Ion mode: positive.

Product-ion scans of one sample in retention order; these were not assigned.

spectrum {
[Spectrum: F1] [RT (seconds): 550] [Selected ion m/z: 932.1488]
mz | relative abundance
----- | -----
932.1478 | 1000
930.6395 | 166
930.4744 | 10
930.1631 | 20
929.6695 | 53
929.1643 | 44
928.6758 | 7
928.1709 | 9
911.6293 | 8
795.5428 | 8
680.4645 | 9
679.4545 | 11
621.4191 | 12
563.3782 | 7
291.2141 | 10
262.1961 | 9
233.1744 | 17
175.1305 | 13
157.1178 | 7
117.0895 | 30
115.0732 | 11
87.0427 | 8
}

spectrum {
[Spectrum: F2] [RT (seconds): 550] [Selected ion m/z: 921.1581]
mz | relative abundance
----- | -----
917.6213 | 495
917.1237 | 481
853.5992 | 454
795.5508 | 700
737.5042 | 879
679.4585 | 1000
621.4174 | 911
563.3740 | 892
505.3334 | 793
447.2951 | 765
389.2547 | 589
360.2475 | 446
331.2270 | 490
302.2083 | 853
273.1850 | 966
244.1654 | 836
233.1774 | 475
215.1453 | 521
175.1321 | 559
117.0900 | 786
115.0738 | 513
101.0938 | 635
}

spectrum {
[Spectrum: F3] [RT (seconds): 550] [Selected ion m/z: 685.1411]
mz | relative abundance
----- | -----
683.4796 | 403
683.1212 | 405
682.4500 | 417
629.0949 | 590
628.7608 | 579
505.3308 | 310
475.3056 | 421
447.2965 | 353
446.2791 | 305
380.2437 | 344
233.1755 | 719
186.1233 | 441
175.1317 | 767
166.1262 | 349
157.1214 | 306
137.1086 | 303
117.0890 | 1000
108.0841 | 355
101.0950 | 375
99.0781 | 421
87.0428 | 351
81.0285 | 342
}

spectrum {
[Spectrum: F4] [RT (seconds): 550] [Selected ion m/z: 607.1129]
mz | relative abundance
----- | -----
605.4205 | 73
604.7398 | 69
425.3126 | 108
367.2696 | 69
349.2602 | 78
291.2175 | 140
234.1822 | 85
233.1738 | 383
204.1533 | 124
195.1507 | 135
176.1349 | 70
175.1318 | 541
166.1272 | 209
157.1211 | 172
137.1055 | 361
118.0948 | 58
117.0892 | 1000
115.0736 | 156
108.0838 | 442
101.0940 | 124
99.0788 | 247
87.0427 | 280
}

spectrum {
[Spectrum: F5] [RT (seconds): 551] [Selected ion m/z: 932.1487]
mz | relative abundance
----- | -----
932.1484 | 1000
930.6409 | 111
930.1732 | 35
929.6681 | 62
929.1704 | 66
928.6550 | 9
928.1535 | 8
795.5405 | 7
737.5010 | 8
679.4623 | 11
621.4195 | 6
505.3361 | 13
447.2915 | 7
407.2996 | 6
291.2180 | 8
233.1745 | 15
175.1329 | 18
157.1222 | 15
117.0888 | 17
115.0743 | 12
101.0944 | 7
99.0790 | 6
}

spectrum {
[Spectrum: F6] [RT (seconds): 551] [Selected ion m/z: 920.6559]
mz | relative abundance
----- | -----
917.6243 | 329
917.1229 | 558
916.6219 | 372
853.5847 | 349
795.5458 | 320
737.5009 | 511
679.4643 | 457
621.4166 | 406
563.3796 | 441
505.3373 | 469
447.2937 | 383
389.2542 | 419
331.2288 | 388
302.2061 | 572
273.1869 | 1000
244.1656 | 619
233.1752 | 324
215.1437 | 534
186.1237 | 415
175.1324 | 584
117.0888 | 710
101.0942 | 389
}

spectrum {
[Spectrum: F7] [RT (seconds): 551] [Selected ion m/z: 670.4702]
mz | relative abundance
----- | -----
668.4539 | 273
668.1001 | 177
667.7796 | 237
667.4362 | 342
540.3593 | 226
511.3371 | 261
496.3329 | 177
482.3075 | 205
431.2747 | 283
409.2693 | 179
291.2168 | 202
243.1592 | 191
233.1735 | 560
176.1360 | 172
175.1337 | 673
157.1232 | 270
137.1059 | 263
117.0897 | 1000
115.0726 | 389
108.0857 | 330
99.0771 | 511
81.0287 | 246
}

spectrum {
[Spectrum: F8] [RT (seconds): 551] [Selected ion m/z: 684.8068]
mz | relative abundance
----- | -----
682.4467 | 264
629.4299 | 193
629.0934 | 497
628.7577 | 500
409.2676 | 209
389.2491 | 230
273.1883 | 184
257.8319 | 207
253.1573 | 196
247.8295 | 223
244.1654 | 212
233.1751 | 395
175.1314 | 408
166.1253 | 194
157.1227 | 204
137.1046 | 283
117.0889 | 1000
115.0729 | 227
108.0842 | 324
101.0935 | 185
99.0789 | 251
87.0414 | 274
}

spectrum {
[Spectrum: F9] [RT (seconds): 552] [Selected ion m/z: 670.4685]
mz | relative abundance
----- | -----
668.1143 | 254
667.7831 | 273
667.4401 | 278
467.3094 | 295
447.2916 | 278
424.2725 | 234
331.2116 | 216
291.2197 | 205
267.1750 | 216
247.8284 | 286
244.1664 | 201
233.1734 | 558
186.1241 | 226
175.1318 | 1000
166.1267 | 256
157.1218 | 252
137.1065 | 258
117.0890 | 971
115.0733 | 329
108.0841 | 463
99.0783 | 528
81.0271 | 290
}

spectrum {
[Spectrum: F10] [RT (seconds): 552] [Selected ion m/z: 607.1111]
mz | relative abundance
----- | -----
605.4050 | 70
483.3539 | 113
425.3083 | 94
367.2693 | 71
349.2618 | 71
291.2146 | 193
234.1797 | 142
233.1743 | 640
204.1555 | 87
195.1472 | 118
176.1349 | 90
175.1324 | 866
166.1277 | 288
157.1217 | 203
137.1053 | 367
117.0891 | 1000
116.0779 | 68
115.0743 | 341
108.0844 | 776
101.0938 | 129
99.0779 | 254
87.0424 | 319
}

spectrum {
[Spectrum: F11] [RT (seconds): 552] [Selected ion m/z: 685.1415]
mz | relative abundance
----- | -----
682.7872 | 316
682.4528 | 365
682.1130 | 357
629.4208 | 316
629.0947 | 774
628.7617 | 572
533.3495 | 330
505.3308 | 283
475.8069 | 287
446.2867 | 516
388.2439 | 294
267.1773 | 349
247.8292 | 301
233.1763 | 313
175.1326 | 636
157.1199 | 431
117.0895 | 1000
115.0743 | 343
108.0830 | 564
99.0787 | 480
87.0410 | 336
81.0286 | 299
}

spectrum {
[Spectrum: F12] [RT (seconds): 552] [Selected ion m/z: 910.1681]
mz | relative abundance
----- | -----
541.3961 | 113
407.2937 | 157
349.2580 | 313
320.2382 | 157
291.7169 | 138
291.2167 | 482
262.1964 | 550
233.1754 | 1000
215.1697 | 107
204.1521 | 374
195.1480 | 124
175.1311 | 942
166.1250 | 174
159.1373 | 104
157.1199 | 352
137.1057 | 102
117.0897 | 872
115.0747 | 351
108.0839 | 471
101.0937 | 215
99.0791 | 347
87.0408 | 271
}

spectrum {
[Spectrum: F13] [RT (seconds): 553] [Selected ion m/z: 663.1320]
mz | relative abundance
----- | -----
661.4703 | 380
621.4153 | 249
447.2892 | 358
291.2138 | 240
273.1870 | 255
244.1653 | 289
233.1746 | 733
215.1483 | 529
195.8029 | 264
195.1484 | 265
186.1235 | 265
175.1321 | 915
166.1269 | 518
157.1225 | 242
137.1061 | 610
117.0896 | 1000
115.0729 | 492
108.0841 | 618
101.0931 | 377
99.0779 | 542
87.0413 | 285
81.0280 | 199
}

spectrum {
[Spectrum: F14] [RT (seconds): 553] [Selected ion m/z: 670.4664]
mz | relative abundance
----- | -----
667.7778 | 325
667.4485 | 292
482.3124 | 278
467.3134 | 241
453.2943 | 244
447.2929 | 293
438.2845 | 278
424.2719 | 283
389.2493 | 303
273.1866 | 285
267.1781 | 286
247.8252 | 253
233.1732 | 536
175.1326 | 698
157.1188 | 233
137.1050 | 373
117.0897 | 1000
115.0724 | 355
108.0845 | 376
101.0938 | 306
87.0415 | 333
81.0275 | 236
}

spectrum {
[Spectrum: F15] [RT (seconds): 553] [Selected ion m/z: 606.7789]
mz | relative abundance
----- | -----
604.4045 | 71
541.3940 | 63
425.3124 | 104
367.2692 | 79
349.2567 | 93
309.2276 | 73
291.2168 | 142
233.1756 | 471
204.1562 | 79
195.1483 | 80
176.1362 | 84
175.1317 | 780
166.1270 | 319
157.1206 | 258
137.1058 | 252
118.0929 | 116
117.0892 | 1000
115.0740 | 350
108.0839 | 626
101.0946 | 147
99.0778 | 235
87.0415 | 187
}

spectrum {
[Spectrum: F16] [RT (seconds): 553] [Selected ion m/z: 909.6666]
mz | relative abundance
----- | -----
465.3442 | 127
407.3004 | 200
349.7581 | 143
349.2592 | 270
320.2388 | 287
292.2187 | 143
291.2180 | 686
262.1964 | 481
233.1745 | 987
215.1619 | 154
204.1521 | 243
195.1496 | 188
175.1334 | 1000
159.1371 | 194
157.1212 | 409
137.1047 | 306
117.0892 | 841
115.0731 | 284
108.0846 | 400
101.0936 | 348
99.0792 | 393
87.0413 | 229
}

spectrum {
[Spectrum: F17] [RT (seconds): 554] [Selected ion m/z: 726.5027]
mz | relative abundance
----- | -----
724.8389 | 1000
724.4803 | 386
719.4918 | 344
677.4524 | 354
667.4496 | 364
623.3963 | 339
561.3553 | 375
389.2619 | 354
371.2397 | 380
233.1732 | 432
215.1462 | 542
206.1502 | 354
175.1329 | 922
166.1298 | 870
157.1214 | 443
137.1046 | 370
133.0834 | 333
130.0982 | 411
117.0888 | 843
115.0754 | 875
99.0776 | 510
87.0384 | 380
}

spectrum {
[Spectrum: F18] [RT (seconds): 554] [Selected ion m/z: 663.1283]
mz | relative abundance
----- | -----
661.4619 | 410
621.4236 | 192
505.3312 | 215
389.2535 | 216
291.2153 | 172
273.1884 | 229
233.1735 | 521
215.1477 | 572
195.8028 | 187
195.1472 | 199
186.1238 | 200
175.1329 | 695
166.1273 | 517
157.1217 | 259
137.1059 | 565
117.0893 | 1000
115.0739 | 311
108.0840 | 836
101.0935 | 291
99.0782 | 425
87.0418 | 251
81.0286 | 202
}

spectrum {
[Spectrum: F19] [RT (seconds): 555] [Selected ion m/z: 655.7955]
mz | relative abundance
----- | -----
653.4258 | 218
653.0984 | 222
652.7682 | 283
621.4138 | 174
460.2994 | 199
402.2651 | 171
389.2554 | 181
380.7446 | 164
302.2100 | 169
291.2154 | 210
267.1779 | 288
247.8279 | 197
233.1744 | 429
215.1490 | 166
175.1328 | 653
166.1274 | 271
137.1035 | 222
117.0897 | 1000
108.0844 | 338
99.0783 | 578
87.0421 | 201
81.0290 | 188
}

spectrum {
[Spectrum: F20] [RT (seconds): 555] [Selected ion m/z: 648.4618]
mz | relative abundance
----- | -----
645.4863 | 198
563.3744 | 215
505.3358 | 180
447.2932 | 215
273.1840 | 180
233.1738 | 340
215.1501 | 279
195.8046 | 214
195.1482 | 299
186.1257 | 281
175.1320 | 500
166.1257 | 373
159.1199 | 151
157.1230 | 321
137.1064 | 347
117.0893 | 1000
115.0745 | 440
108.0849 | 382
101.0747 | 212
99.0785 | 297
87.0411 | 163
81.0283 | 223
}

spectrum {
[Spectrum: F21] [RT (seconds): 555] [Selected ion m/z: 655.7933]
mz | relative abundance
----- | -----
653.4263 | 282
653.0980 | 247
652.7595 | 238
460.3028 | 218
438.2877 | 235
380.2437 | 260
267.1761 | 248
248.1620 | 229
247.8311 | 217
244.1642 | 231
233.1733 | 626
186.1230 | 255
175.1324 | 636
166.1272 | 252
157.1210 | 245
137.1046 | 418
117.0896 | 1000
115.0741 | 431
108.0841 | 590
99.0795 | 268
87.0425 | 271
81.0293 | 249
}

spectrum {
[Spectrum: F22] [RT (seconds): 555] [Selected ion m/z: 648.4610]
mz | relative abundance
----- | -----
621.4207 | 186
505.3366 | 310
447.2893 | 278
389.2506 | 226
244.1631 | 210
235.1617 | 205
233.1752 | 409
215.1474 | 498
195.8019 | 246
191.1309 | 194
186.1236 | 382
175.1319 | 695
166.1255 | 481
157.1202 | 205
137.1049 | 526
117.0888 | 1000
115.0737 | 409
108.0841 | 865
101.0759 | 280
99.0778 | 330
87.0419 | 274
81.0282 | 373
}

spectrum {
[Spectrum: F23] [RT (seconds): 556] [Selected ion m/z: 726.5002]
mz | relative abundance
----- | -----
726.4906 | 1000
724.8416 | 36
724.5092 | 65
723.4882 | 42
681.4304 | 41
677.7942 | 53
677.4553 | 56
621.4089 | 34
563.3736 | 57
447.2903 | 55
389.2721 | 41
249.1758 | 32
233.1738 | 42
204.1562 | 34
195.1474 | 42
186.1245 | 37
175.1327 | 80
137.1062 | 43
117.0894 | 169
115.0740 | 39
108.0847 | 103
101.0938 | 77
}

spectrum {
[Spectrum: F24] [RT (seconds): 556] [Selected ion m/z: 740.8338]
mz | relative abundance
----- | -----
740.8304 | 1000
739.1862 | 47
737.5094 | 46
679.4634 | 43
621.4190 | 37
549.3611 | 33
537.3280 | 38
505.3306 | 44
311.1952 | 33
302.2164 | 32
233.1774 | 75
195.1472 | 39
186.1272 | 68
175.1349 | 71
166.1263 | 66
157.1219 | 67
117.0892 | 119
115.0739 | 98
108.0832 | 35
101.0925 | 49
99.0794 | 74
87.0417 | 64
}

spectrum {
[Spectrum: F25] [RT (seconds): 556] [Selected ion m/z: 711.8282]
mz | relative abundance
----- | -----
710.1604 | 393
709.4747 | 538
708.1438 | 596
662.7742 | 313
637.4176 | 328
505.3353 | 393
424.2774 | 405
389.2488 | 340
291.2173 | 382
255.1551 | 317
233.1760 | 355
206.1389 | 321
195.1484 | 355
175.1330 | 1000
157.1223 | 428
137.1028 | 500
117.0892 | 859
115.0733 | 351
108.0849 | 649
101.0764 | 553
99.0774 | 512
87.0421 | 313
}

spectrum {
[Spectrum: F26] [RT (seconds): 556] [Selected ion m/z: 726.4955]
mz | relative abundance
----- | -----
726.4906 | 1000
724.8431 | 66
724.4947 | 69
723.4839 | 28
621.4249 | 30
475.3008 | 34
244.1643 | 30
233.1708 | 48
195.1484 | 38
177.1216 | 38
176.1401 | 36
175.1322 | 148
166.1281 | 41
137.1035 | 57
133.0839 | 51
118.0916 | 30
117.0881 | 104
115.0728 | 61
108.0850 | 70
101.0905 | 30
99.0797 | 86
87.0398 | 37
}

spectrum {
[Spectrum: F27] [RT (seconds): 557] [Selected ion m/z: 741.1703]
mz | relative abundance
----- | -----
741.1683 | 1000
739.5177 | 97
739.1756 | 55
737.8824 | 24
737.5220 | 26
737.4916 | 30
723.4808 | 33
679.4604 | 28
505.3383 | 34
233.1764 | 35
215.1441 | 23
175.1350 | 48
166.1267 | 28
157.1201 | 23
137.1033 | 23
117.0894 | 59
115.0738 | 76
108.0818 | 39
101.0935 | 33
99.0778 | 40
87.0409 | 37
81.0663 | 23
}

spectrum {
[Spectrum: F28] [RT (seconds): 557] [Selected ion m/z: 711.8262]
mz | relative abundance
----- | -----
711.8164 | 1000
710.1592 | 41
709.4898 | 33
708.4720 | 32
662.7753 | 29
505.3204 | 34
447.2868 | 38
244.1650 | 43
233.1743 | 114
219.1627 | 30
215.1476 | 31
195.1485 | 64
179.1160 | 33
175.1332 | 112
166.1267 | 83
157.1220 | 47
137.1058 | 68
117.0895 | 105
115.0734 | 71
108.0835 | 80
101.0934 | 63
99.0778 | 101
}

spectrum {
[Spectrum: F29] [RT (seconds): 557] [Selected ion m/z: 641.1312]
mz | relative abundance
----- | -----
638.4178 | 157
638.0897 | 156
505.3331 | 184
496.8293 | 136
496.3279 | 233
467.3117 | 140
380.2471 | 154
291.2125 | 165
234.1751 | 163
233.1738 | 542
195.1448 | 180
186.1208 | 168
176.1386 | 149
175.1319 | 742
166.1248 | 240
157.1192 | 242
137.1069 | 435
117.0889 | 1000
115.0736 | 350
108.0841 | 789
99.0786 | 447
87.0417 | 161
}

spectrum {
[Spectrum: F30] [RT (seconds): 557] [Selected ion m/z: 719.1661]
mz | relative abundance
----- | -----
717.4651 | 157
717.1479 | 179
716.8206 | 193
716.4761 | 191
716.1304 | 191
715.8123 | 162
663.4520 | 318
663.1193 | 647
662.7820 | 1000
460.2947 | 160
446.2805 | 411
410.2592 | 151
380.2440 | 214
233.1726 | 195
195.1483 | 171
175.1320 | 467
157.1200 | 256
117.0906 | 549
115.0736 | 510
108.0819 | 176
101.0952 | 205
99.0786 | 183
}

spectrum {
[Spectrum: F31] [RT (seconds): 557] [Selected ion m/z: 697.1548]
mz | relative abundance
----- | -----
695.4729 | 337
693.4681 | 587
679.4517 | 325
563.3713 | 404
505.3361 | 337
477.2986 | 312
275.2065 | 304
274.1674 | 308
273.1870 | 329
233.1743 | 683
195.1483 | 350
179.1159 | 383
175.1321 | 1000
166.1261 | 654
157.1206 | 333
137.1056 | 621
117.0892 | 824
108.0844 | 812
101.0934 | 504
101.0573 | 342
99.0775 | 533
81.0279 | 437
}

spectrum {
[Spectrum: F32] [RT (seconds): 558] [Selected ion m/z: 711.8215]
mz | relative abundance
----- | -----
711.8144 | 1000
710.1707 | 64
709.8237 | 34
709.4675 | 60
662.7833 | 23
621.4214 | 27
563.3701 | 23
549.3685 | 24
505.3351 | 23
429.2799 | 29
233.1743 | 49
215.1464 | 29
175.1324 | 54
166.1245 | 49
157.1211 | 55
137.1050 | 68
130.0969 | 29
117.0900 | 131
115.0734 | 42
108.0838 | 67
99.0790 | 67
87.0407 | 43
}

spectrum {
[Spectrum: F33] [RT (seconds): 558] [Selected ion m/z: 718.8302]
mz | relative abundance
----- | -----
716.8124 | 181
716.4703 | 302
663.7838 | 248
663.4495 | 1000
663.1185 | 829
662.7819 | 601
563.3730 | 158
504.8234 | 132
504.3310 | 164
497.3188 | 155
482.3172 | 144
447.2970 | 132
410.2493 | 152
389.2485 | 261
233.1753 | 318
195.1483 | 146
175.1311 | 569
158.1269 | 125
117.0885 | 747
115.0743 | 435
101.0937 | 143
99.0782 | 220
}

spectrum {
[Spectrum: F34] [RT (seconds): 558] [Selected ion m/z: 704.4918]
mz | relative abundance
----- | -----
702.4694 | 517
702.1310 | 696
701.8052 | 729
648.7707 | 392
648.4419 | 355
648.1009 | 588
505.3423 | 324
438.2877 | 395
424.2699 | 385
419.2617 | 432
417.2696 | 324
395.2507 | 368
344.2184 | 362
291.2200 | 406
233.1731 | 727
175.1333 | 1000
166.1275 | 351
117.0894 | 939
115.0738 | 351
108.0839 | 429
101.0934 | 646
87.0419 | 432
}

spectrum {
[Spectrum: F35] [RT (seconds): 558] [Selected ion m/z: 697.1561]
mz | relative abundance
----- | -----
695.4885 | 225
695.4543 | 241
693.4752 | 247
678.4604 | 203
621.4109 | 287
505.3291 | 256
389.2511 | 245
331.2235 | 177
302.2057 | 159
291.2173 | 181
267.1733 | 249
233.1760 | 322
215.1474 | 196
199.1291 | 163
175.1299 | 203
166.1233 | 294
117.0898 | 1000
115.0738 | 413
101.0759 | 192
99.0775 | 554
89.0576 | 263
87.0411 | 196
}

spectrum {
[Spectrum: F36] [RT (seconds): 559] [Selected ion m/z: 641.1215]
mz | relative abundance
----- | -----
639.4486 | 190
638.4225 | 200
496.3284 | 169
438.2849 | 130
409.2658 | 216
380.2440 | 130
291.2152 | 135
267.1756 | 198
247.8295 | 278
233.1743 | 361
215.1476 | 163
186.1225 | 179
175.1325 | 554
166.1266 | 181
157.1213 | 217
137.1056 | 305
117.0898 | 1000
115.0732 | 250
108.0849 | 457
99.0787 | 251
87.0419 | 130
81.0299 | 194
}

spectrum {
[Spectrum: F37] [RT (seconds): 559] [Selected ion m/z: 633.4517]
mz | relative abundance
----- | -----
631.4349 | 261
629.7638 | 236
563.3699 | 231
505.3345 | 318
447.2928 | 427
389.2512 | 224
291.2126 | 272
273.1882 | 278
244.1649 | 309
233.1762 | 563
215.1466 | 600
195.8053 | 296
195.1490 | 319
186.1230 | 321
175.1324 | 652
166.1271 | 396
157.1229 | 279
137.1041 | 366
117.0902 | 768
108.0837 | 1000
99.0786 | 261
87.0408 | 247
}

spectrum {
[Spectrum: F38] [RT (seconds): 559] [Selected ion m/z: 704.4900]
mz | relative abundance
----- | -----
702.4677 | 449
702.1237 | 301
701.7993 | 523
701.4736 | 211
648.7787 | 483
648.4401 | 398
648.1066 | 233
563.3762 | 268
505.3303 | 222
446.2829 | 213
247.8277 | 251
233.1727 | 530
215.1474 | 330
175.1322 | 666
137.1067 | 275
117.0887 | 1000
115.0749 | 253
108.0852 | 382
101.0932 | 457
99.0771 | 927
87.0411 | 281
81.0666 | 268
}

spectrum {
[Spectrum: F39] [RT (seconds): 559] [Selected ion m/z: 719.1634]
mz | relative abundance
----- | -----
716.8100 | 304
716.4865 | 242
716.1382 | 167
663.7928 | 168
663.4484 | 558
663.1155 | 862
662.7798 | 1000
607.3907 | 180
555.8525 | 146
526.3409 | 202
497.3233 | 196
460.3003 | 167
381.2394 | 145
233.1737 | 325
224.1702 | 149
186.1227 | 148
175.1343 | 533
157.1219 | 189
117.0894 | 512
115.0743 | 278
101.0935 | 280
99.0779 | 369
}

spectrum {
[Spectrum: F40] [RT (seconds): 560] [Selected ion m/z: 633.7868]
mz | relative abundance
----- | -----
621.4156 | 173
505.3344 | 287
447.2909 | 306
389.2479 | 167
273.1873 | 255
235.1645 | 180
233.1753 | 573
215.1488 | 696
195.8018 | 267
195.1468 | 165
186.1234 | 408
175.1326 | 647
166.1271 | 454
157.1206 | 500
137.1063 | 441
117.0894 | 1000
115.0731 | 412
108.0846 | 777
101.0949 | 200
99.0787 | 368
87.0418 | 364
81.0284 | 243
}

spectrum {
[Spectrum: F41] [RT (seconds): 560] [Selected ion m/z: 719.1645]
mz | relative abundance
----- | -----
716.4691 | 256
716.1346 | 292
715.5680 | 201
663.4548 | 237
663.1185 | 1000
662.7859 | 639
555.3647 | 217
504.3242 | 268
497.3186 | 233
449.2717 | 201
446.2847 | 184
439.2760 | 346
409.2654 | 196
331.2257 | 210
233.1728 | 456
186.1211 | 198
175.1313 | 542
166.1250 | 219
157.1235 | 225
117.0900 | 581
99.0780 | 335
89.0590 | 210
}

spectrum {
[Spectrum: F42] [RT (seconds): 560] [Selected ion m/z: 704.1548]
mz | relative abundance
----- | -----
702.4766 | 251
702.1284 | 359
701.8036 | 521
701.4579 | 283
648.7719 | 318
648.4436 | 553
648.1080 | 462
505.3252 | 242
504.3264 | 216
496.8323 | 233
424.2790 | 283
267.1744 | 250
253.1624 | 264
233.1764 | 858
175.1337 | 648
157.1209 | 391
137.1064 | 298
117.0894 | 1000
115.0739 | 594
101.0939 | 363
99.0783 | 218
87.0412 | 242
}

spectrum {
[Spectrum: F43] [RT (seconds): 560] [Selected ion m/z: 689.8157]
mz | relative abundance
----- | -----
687.7971 | 472
687.4526 | 610
687.1211 | 944
686.7914 | 1000
563.3788 | 252
517.3329 | 225
447.2999 | 305
438.2820 | 276
424.2749 | 334
389.2517 | 501
373.2382 | 228
249.1703 | 257
233.1705 | 366
223.8070 | 300
175.1329 | 896
166.1249 | 302
157.1251 | 271
137.1055 | 228
117.0892 | 804
115.0728 | 268
101.0928 | 289
99.0775 | 493
}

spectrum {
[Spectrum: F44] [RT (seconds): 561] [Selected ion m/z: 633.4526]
mz | relative abundance
----- | -----
621.4133 | 228
563.3751 | 250
505.3371 | 299
447.2896 | 321
389.2527 | 233
273.1875 | 337
244.1643 | 268
233.1742 | 547
215.1488 | 633
195.8036 | 455
195.1488 | 388
186.1237 | 460
175.1326 | 858
166.1265 | 608
157.1211 | 277
137.1049 | 706
117.0896 | 1000
115.0737 | 362
108.0834 | 935
99.0794 | 450
87.0418 | 315
81.0279 | 298
}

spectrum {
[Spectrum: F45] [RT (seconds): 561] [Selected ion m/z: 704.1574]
mz | relative abundance
----- | -----
702.4691 | 253
702.1288 | 290
701.7995 | 455
701.4674 | 402
648.7783 | 716
648.4398 | 665
648.1104 | 567
482.3099 | 306
447.2897 | 288
446.2838 | 343
409.2644 | 261
253.1600 | 251
233.1738 | 396
175.1327 | 1000
157.1230 | 482
137.1044 | 375
117.0891 | 824
115.0741 | 769
108.0854 | 333
101.0942 | 392
99.0778 | 267
81.0298 | 310
}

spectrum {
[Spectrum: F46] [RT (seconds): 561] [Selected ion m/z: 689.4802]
mz | relative abundance
----- | -----
687.8011 | 458
687.4588 | 570
687.1204 | 731
686.7914 | 871
505.3314 | 347
438.2834 | 278
433.2740 | 255
389.2589 | 308
301.2029 | 239
281.8515 | 283
248.1660 | 276
233.1747 | 759
175.1326 | 984
166.1286 | 244
157.1213 | 441
137.1072 | 301
117.0897 | 1000
115.0736 | 338
108.0848 | 370
101.0946 | 349
99.0787 | 324
87.0414 | 455
}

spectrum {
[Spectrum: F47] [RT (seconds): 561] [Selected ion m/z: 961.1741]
mz | relative abundance
----- | -----
961.1703 | 1000
959.6574 | 176
959.1744 | 40
958.6921 | 33
958.1903 | 32
957.7084 | 10
922.1061 | 10
795.5586 | 13
680.4788 | 9
679.4650 | 13
621.4211 | 9
505.3335 | 9
291.2199 | 17
273.1823 | 10
262.1978 | 12
195.1476 | 12
175.1328 | 41
157.1201 | 24
117.0912 | 42
115.0806 | 11
108.0845 | 12
101.0952 | 19
}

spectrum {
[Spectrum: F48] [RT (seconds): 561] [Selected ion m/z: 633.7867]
mz | relative abundance
----- | -----
505.3331 | 369
447.2938 | 443
302.2099 | 228
273.1867 | 465
253.8475 | 255
244.1654 | 293
233.1743 | 561
215.1487 | 759
195.8049 | 286
195.1465 | 413
186.1235 | 369
175.1320 | 757
166.1267 | 704
157.1210 | 314
137.1057 | 690
117.0898 | 936
115.0734 | 382
108.0844 | 1000
101.0942 | 253
99.0785 | 418
87.0431 | 271
81.0289 | 358
}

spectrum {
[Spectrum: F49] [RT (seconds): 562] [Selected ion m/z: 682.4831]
mz | relative abundance
----- | -----
680.4848 | 175
679.4622 | 368
563.3742 | 224
401.2301 | 193
289.1999 | 175
273.1902 | 364
272.1796 | 275
244.1684 | 176
233.1771 | 303
195.7986 | 175
195.1503 | 169
175.1310 | 398
166.1252 | 210
157.1193 | 242
137.1056 | 395
117.0895 | 1000
115.0759 | 324
108.0841 | 375
101.0928 | 232
99.0783 | 378
87.0423 | 163
81.0276 | 192
}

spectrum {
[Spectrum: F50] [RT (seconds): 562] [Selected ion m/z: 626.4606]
mz | relative abundance
----- | -----
624.0350 | 336
623.4640 | 48
623.4215 | 80
623.0327 | 1000
541.0043 | 55
540.0079 | 52
291.2094 | 47
243.9429 | 49
233.1752 | 187
215.1482 | 45
204.1552 | 50
195.1480 | 54
175.1323 | 305
166.1276 | 108
157.1212 | 63
137.1063 | 171
117.0901 | 289
115.0735 | 153
108.0840 | 246
101.0947 | 63
99.0805 | 48
87.0400 | 84
}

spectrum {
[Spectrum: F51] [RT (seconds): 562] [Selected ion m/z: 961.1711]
mz | relative abundance
----- | -----
961.1692 | 1000
959.6635 | 148
959.1910 | 60
958.6944 | 77
958.1873 | 68
957.6820 | 13
853.5737 | 8
795.5419 | 8
738.4993 | 7
679.4537 | 9
418.2969 | 8
291.2140 | 10
262.2003 | 10
255.1845 | 7
233.1736 | 11
175.1300 | 23
166.1262 | 7
157.1225 | 10
137.1058 | 8
117.0892 | 34
101.0933 | 9
99.0774 | 9
}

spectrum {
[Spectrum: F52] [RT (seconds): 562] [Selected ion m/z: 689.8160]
mz | relative abundance
----- | -----
687.4632 | 717
687.1269 | 321
686.7949 | 707
496.3311 | 336
447.2949 | 436
431.2761 | 323
419.2550 | 288
351.2249 | 288
248.1666 | 376
247.8292 | 574
233.1753 | 571
215.1403 | 531
186.1238 | 313
175.1325 | 860
166.1273 | 356
157.1220 | 348
117.0892 | 1000
115.0749 | 449
108.0831 | 644
99.0783 | 586
87.0431 | 346
81.0277 | 504
}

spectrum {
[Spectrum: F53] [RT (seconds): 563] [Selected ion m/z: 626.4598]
mz | relative abundance
----- | -----
624.0309 | 300
623.4191 | 49
623.0320 | 1000
622.0337 | 52
541.0106 | 111
425.3074 | 82
291.2154 | 102
234.1791 | 57
233.1743 | 213
224.1683 | 54
204.1533 | 77
176.1344 | 55
175.1322 | 383
166.1266 | 96
157.1211 | 73
137.1057 | 303
117.0901 | 452
115.0744 | 148
108.0843 | 258
101.0936 | 86
99.0786 | 192
87.0411 | 77
}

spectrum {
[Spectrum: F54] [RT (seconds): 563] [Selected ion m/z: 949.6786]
mz | relative abundance
----- | -----
946.1487 | 1000
945.6375 | 712
911.6252 | 426
853.5902 | 572
795.5500 | 528
737.4989 | 690
679.4572 | 568
621.4169 | 755
563.3799 | 528
505.3329 | 571
447.2969 | 476
389.2548 | 469
331.2286 | 600
302.2082 | 649
273.1868 | 999
244.1681 | 950
233.1726 | 558
215.1439 | 682
175.1326 | 801
117.0885 | 568
101.0959 | 435
99.0785 | 543
}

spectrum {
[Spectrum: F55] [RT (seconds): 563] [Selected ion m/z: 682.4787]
mz | relative abundance
----- | -----
680.4841 | 252
679.4543 | 281
621.4190 | 194
505.3382 | 202
291.2157 | 185
273.1866 | 252
235.1639 | 227
233.1748 | 423
215.1457 | 359
195.8051 | 210
186.1254 | 213
175.1338 | 341
166.1267 | 392
157.1205 | 367
137.1064 | 299
117.0888 | 1000
115.0734 | 328
108.0843 | 721
101.0948 | 194
99.0791 | 352
87.0416 | 296
81.0286 | 383
}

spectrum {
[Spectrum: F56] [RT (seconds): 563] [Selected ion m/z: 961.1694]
mz | relative abundance
----- | -----
961.1712 | 1000
959.6630 | 78
959.2031 | 24
959.1213 | 6
958.6932 | 53
958.1925 | 51
893.6075 | 6
853.5964 | 6
795.5422 | 11
680.4703 | 7
679.4565 | 7
621.4191 | 15
563.3582 | 5
505.3347 | 14
389.2515 | 8
291.2193 | 8
255.1868 | 8
233.1748 | 7
175.1335 | 6
117.0909 | 12
99.0781 | 8
}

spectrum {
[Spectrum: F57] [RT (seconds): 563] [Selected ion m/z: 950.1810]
mz | relative abundance
----- | -----
947.1449 | 398
946.6490 | 724
946.1429 | 592
911.6287 | 470
853.5845 | 695
795.5437 | 623
737.4999 | 897
679.4637 | 992
621.4192 | 905
563.3789 | 801
505.3387 | 595
447.2899 | 755
389.2562 | 532
360.2502 | 506
331.2219 | 476
302.2076 | 628
273.1880 | 1000
244.1640 | 796
215.1461 | 471
175.1327 | 519
117.0892 | 943
101.0940 | 432
}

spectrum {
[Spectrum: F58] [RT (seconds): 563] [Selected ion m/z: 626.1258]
mz | relative abundance
----- | -----
624.0336 | 179
623.4158 | 35
623.0303 | 1000
622.0297 | 113
541.0032 | 63
393.9758 | 34
367.2692 | 38
331.9570 | 36
291.2180 | 78
246.9212 | 44
233.1734 | 125
204.1500 | 35
175.1322 | 214
173.1164 | 49
166.1275 | 65
137.1047 | 107
117.0895 | 291
115.0747 | 87
108.0849 | 138
101.0947 | 36
99.0789 | 85
87.0418 | 65
}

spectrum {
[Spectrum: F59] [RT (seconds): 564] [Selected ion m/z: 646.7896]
mz | relative abundance
----- | -----
646.7906 | 300
621.4178 | 369
563.3765 | 327
505.3351 | 387
447.2939 | 355
438.2882 | 272
409.2687 | 319
389.2506 | 505
267.1799 | 293
244.1667 | 304
233.1734 | 564
215.1423 | 452
206.1430 | 291
195.8005 | 277
186.1243 | 610
175.1321 | 389
166.1264 | 286
137.1034 | 486
117.0905 | 1000
115.0741 | 298
108.0844 | 461
99.0786 | 348
}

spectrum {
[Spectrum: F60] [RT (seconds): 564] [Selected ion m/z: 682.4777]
mz | relative abundance
----- | -----
680.5117 | 240
679.4603 | 293
505.3296 | 220
447.2933 | 309
291.2184 | 227
273.1860 | 211
233.1733 | 580
215.1496 | 553
195.8053 | 271
186.1221 | 306
175.1324 | 546
166.1274 | 608
159.1222 | 232
157.1214 | 519
137.1057 | 602
117.0896 | 1000
115.0737 | 398
108.0841 | 788
101.0938 | 264
99.0791 | 539
87.0415 | 250
81.0289 | 315
}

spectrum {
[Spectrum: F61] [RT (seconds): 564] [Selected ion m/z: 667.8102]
mz | relative abundance
----- | -----
665.9674 | 339
665.4460 | 332
664.1215 | 384
648.4453 | 358
648.1023 | 325
619.3979 | 317
563.3731 | 387
447.2910 | 332
295.1990 | 343
233.1742 | 756
215.1506 | 354
188.1414 | 454
175.1316 | 568
166.1273 | 369
159.1267 | 321
157.1215 | 590
137.1072 | 458
117.0886 | 1000
115.0744 | 520
108.0858 | 631
101.0770 | 520
99.0778 | 598
}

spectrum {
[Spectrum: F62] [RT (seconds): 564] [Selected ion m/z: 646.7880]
mz | relative abundance
----- | -----
646.7898 | 323
644.4543 | 279
643.7611 | 322
621.4214 | 536
563.3771 | 532
505.3324 | 286
447.2907 | 441
409.2696 | 286
389.2497 | 340
371.2406 | 298
305.8697 | 319
273.1879 | 435
267.1756 | 382
247.8302 | 590
233.1739 | 319
215.1474 | 326
186.1245 | 351
175.1305 | 889
166.1279 | 277
137.1066 | 365
117.0901 | 1000
99.0787 | 309
}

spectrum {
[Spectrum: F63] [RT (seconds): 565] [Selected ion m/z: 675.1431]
mz | relative abundance
----- | -----
672.7812 | 333
672.4495 | 430
672.1121 | 446
447.2909 | 201
438.2904 | 328
409.2694 | 263
301.2020 | 192
273.1851 | 235
267.1768 | 207
248.1650 | 278
247.8309 | 244
233.1747 | 624
215.1505 | 195
175.1317 | 978
166.1277 | 289
157.1223 | 345
137.1048 | 230
117.0893 | 1000
115.0727 | 333
108.0852 | 410
101.0935 | 198
99.0772 | 357
}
